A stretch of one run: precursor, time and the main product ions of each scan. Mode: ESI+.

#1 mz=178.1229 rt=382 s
#m/z, norm. int.
178.1200, 100
176.0719, 24
119.0467, 16
163.0093, 15
167.0258, 13
124.0773, 12
120.0564, 10
149.0143, 9
103.0069, 6
142.9763, 5

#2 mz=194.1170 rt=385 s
#m/z, norm. int.
194.1200, 100
135.0414, 20
107.0486, 8
164.9800, 8
169.9908, 7
99.9935, 6
176.0376, 6
185.0417, 6
117.0870, 6
167.0693, 6
177.0044, 6
154.9645, 6
135.0017, 5
151.9296, 5

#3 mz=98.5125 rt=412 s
#m/z, norm. int.
97.0086, 100
87.0055, 67
90.9496, 40
89.9404, 17

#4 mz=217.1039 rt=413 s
#m/z, norm. int.
217.1046, 100
177.0138, 20
176.9912, 12
141.9030, 12
132.9569, 11
147.9678, 9
156.9775, 8
194.9812, 8
192.9788, 8
210.9298, 7
193.9895, 7
151.9097, 6
195.9195, 6
151.9421, 6
164.9946, 6
176.9738, 5
174.8998, 5

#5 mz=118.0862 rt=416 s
#m/z, norm. int.
118.0871, 100
117.0648, 13
117.9508, 12
116.9962, 10

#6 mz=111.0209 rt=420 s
#m/z, norm. int.
97.0104, 100
96.0104, 59
87.0043, 58
88.0065, 55
109.0182, 51
106.0168, 38
98.0070, 30
102.0382, 29
108.0164, 25
89.0012, 24
100.0118, 23
101.0156, 22
97.0301, 21
99.0154, 19
84.9980, 17
111.0186, 11
88.0242, 11

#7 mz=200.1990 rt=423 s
#m/z, norm. int.
200.2003, 100
176.9809, 13
175.9839, 12
177.9552, 12
166.0687, 9
190.1132, 6
193.9973, 6
118.9412, 6
131.8776, 6
186.0032, 5
195.9627, 5
116.9881, 5
194.0359, 5
155.0841, 5
168.0682, 5
102.0884, 4
115.9788, 4
117.9493, 4
158.9595, 4
159.0036, 4
159.0775, 4
170.9779, 4

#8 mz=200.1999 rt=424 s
#m/z, norm. int.
200.1992, 100
177.9532, 20
195.0162, 13
135.9419, 13
193.9968, 10
89.0855, 9
158.1499, 9
175.9879, 8
114.9675, 8
98.9737, 7
174.9867, 7
80.9455, 7
116.9714, 6
177.0237, 6
157.9731, 6
159.9640, 5
193.9432, 5
177.9764, 5
195.9650, 4

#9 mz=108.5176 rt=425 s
#m/z, norm. int.
96.0122, 100
88.0208, 81
90.9464, 53
95.0232, 47

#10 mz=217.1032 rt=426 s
#m/z, norm. int.
217.1055, 100
193.9539, 21
195.0096, 17
177.0115, 15
176.0149, 14
152.9028, 13
151.9349, 13
110.9737, 12
174.8538, 12
131.0028, 11
147.9656, 10
133.9310, 10
171.9884, 10
176.9740, 10
176.9598, 9
139.9865, 8
194.9779, 8
174.9568, 8
185.0480, 8
194.9536, 6
170.9787, 6

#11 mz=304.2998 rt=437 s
#m/z, norm. int.
91.0561, 100
212.2363, 66
261.9922, 40
281.3516, 40
253.9522, 35
146.8802, 33
302.2959, 33
131.9286, 31
239.9599, 31
258.9394, 31
262.9579, 31
92.0579, 29
184.9435, 28
185.0385, 27
162.9037, 24
278.9871, 24
289.8679, 24
245.1037, 23
285.1425, 23
300.9320, 22
241.8829, 20
177.0139, 19

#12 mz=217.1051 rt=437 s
#m/z, norm. int.
217.1053, 100
133.9283, 28
192.9842, 22
194.9637, 18
210.9258, 14
153.9383, 12
156.0711, 11
125.9829, 11
131.0017, 10
177.0058, 10
193.9899, 10
212.9979, 10
210.9812, 9
150.0853, 8
113.9606, 8
195.0275, 8
208.9231, 8
174.9496, 8
214.9948, 7
192.9044, 6
151.9421, 5

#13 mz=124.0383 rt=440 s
#m/z, norm. int.
124.0410, 100
115.9654, 21
83.0610, 9
113.9651, 8

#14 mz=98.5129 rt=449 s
#m/z, norm. int.
87.0057, 100
96.0103, 72
97.0092, 33
78.0003, 24
88.0057, 16
89.0106, 13
90.9403, 10

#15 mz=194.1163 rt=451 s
#m/z, norm. int.
194.1139, 100
135.0431, 22
149.0085, 7
136.0514, 7
162.1064, 7
164.9922, 6
133.9703, 6
152.9485, 5
146.9945, 5
152.0924, 5
167.9959, 5
169.9786, 5
154.9635, 4
177.0088, 4

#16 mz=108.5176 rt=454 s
#m/z, norm. int.
87.0040, 100
86.0088, 64
96.0085, 52

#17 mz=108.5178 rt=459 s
#m/z, norm. int.
96.0091, 100
87.0021, 89
98.0142, 75
85.0071, 61
81.9391, 32
93.0173, 23

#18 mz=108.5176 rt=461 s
#m/z, norm. int.
96.0092, 100
87.0042, 85
105.0309, 62
94.0134, 56
86.0080, 43
100.0284, 34

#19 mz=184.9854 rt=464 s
#m/z, norm. int.
161.9683, 100
117.9804, 37
143.9551, 25
141.0002, 18
162.9245, 14
175.0852, 14
141.9528, 12
181.9560, 12
181.9827, 12
82.9460, 12
105.0458, 12
160.9858, 11
116.9717, 11
128.1063, 10
163.9125, 10
114.9637, 9
130.9985, 9
125.0896, 8
145.9311, 8
135.9783, 6
166.9917, 5

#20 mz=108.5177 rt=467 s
#m/z, norm. int.
86.9577, 100
86.0038, 84
89.9071, 59
95.9851, 55
96.0091, 50

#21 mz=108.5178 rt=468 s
#m/z, norm. int.
87.0042, 100
93.0221, 72
96.0106, 52
97.9870, 50
95.0160, 46
88.0060, 43
90.9522, 41
86.0049, 30

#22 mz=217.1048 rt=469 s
#m/z, norm. int.
217.1056, 100
133.9249, 29
174.9556, 26
176.9460, 20
151.9355, 17
100.9931, 15
101.0879, 15
115.9694, 15
135.9258, 15
193.1430, 15
182.1483, 13
158.9986, 13
192.9116, 12
201.0844, 11
95.0158, 10
192.9693, 10
177.0198, 10
116.9700, 9
151.9813, 7
195.0328, 7
212.9921, 6
193.7917, 5

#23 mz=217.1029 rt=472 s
#m/z, norm. int.
217.1065, 100
169.9575, 14
151.9412, 13
134.0723, 12
128.0384, 11
84.9599, 10
201.0468, 10
210.9136, 10
133.9636, 10
176.9564, 9
133.9274, 8
131.0013, 6
194.9107, 5
202.9647, 4

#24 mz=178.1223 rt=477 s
#m/z, norm. int.
178.1194, 100
119.0479, 15
175.1192, 9
175.0475, 8
155.9305, 7
167.0228, 7
109.0740, 7
140.0362, 7
91.0448, 6
149.0111, 6
159.0055, 6
153.9397, 5
131.0050, 5

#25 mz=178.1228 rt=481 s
#m/z, norm. int.
178.1202, 100
119.0465, 39
135.9235, 33
74.9315, 12
118.9945, 11
149.0117, 10
130.9979, 9
159.0075, 8
97.9792, 8
155.9768, 8

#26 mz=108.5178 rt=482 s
#m/z, norm. int.
87.0046, 100
98.0131, 50
97.0068, 29
78.0012, 25
100.8974, 14
96.0075, 11

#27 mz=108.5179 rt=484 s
#m/z, norm. int.
87.0027, 100
77.9996, 45
86.0065, 33
99.9586, 26
96.1122, 24

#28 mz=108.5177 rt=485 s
#m/z, norm. int.
87.0053, 100
96.0098, 85
94.0134, 34
98.0148, 30
103.9557, 30

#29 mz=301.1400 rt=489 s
#m/z, norm. int.
276.9426, 100
270.1186, 43
198.8589, 40
277.8755, 36
299.1151, 36
155.9821, 33
192.9083, 33
252.9526, 32
267.1574, 32
95.0857, 30
98.9739, 30
155.9052, 30
275.1537, 30
182.8763, 26
252.8716, 26
281.9258, 25
131.0011, 23
256.8880, 23
167.0160, 22
274.8741, 22
220.9054, 21
280.8964, 21

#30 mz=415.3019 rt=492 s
#m/z, norm. int.
415.3038, 100
353.9242, 9
340.9222, 8
370.0662, 8
361.4088, 8
394.8166, 8
361.8723, 8
197.9644, 7
270.8752, 7
331.6618, 7
391.2180, 7
367.8948, 7
224.0407, 6
347.9828, 6
315.7881, 6
214.1682, 6
283.1595, 6
339.2294, 6
359.2341, 5
140.9978, 5
188.0987, 5
342.9110, 5

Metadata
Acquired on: maXis
Study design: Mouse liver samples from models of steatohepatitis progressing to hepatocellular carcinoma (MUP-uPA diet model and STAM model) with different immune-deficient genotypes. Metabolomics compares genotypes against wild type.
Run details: run type: blank
Dataset: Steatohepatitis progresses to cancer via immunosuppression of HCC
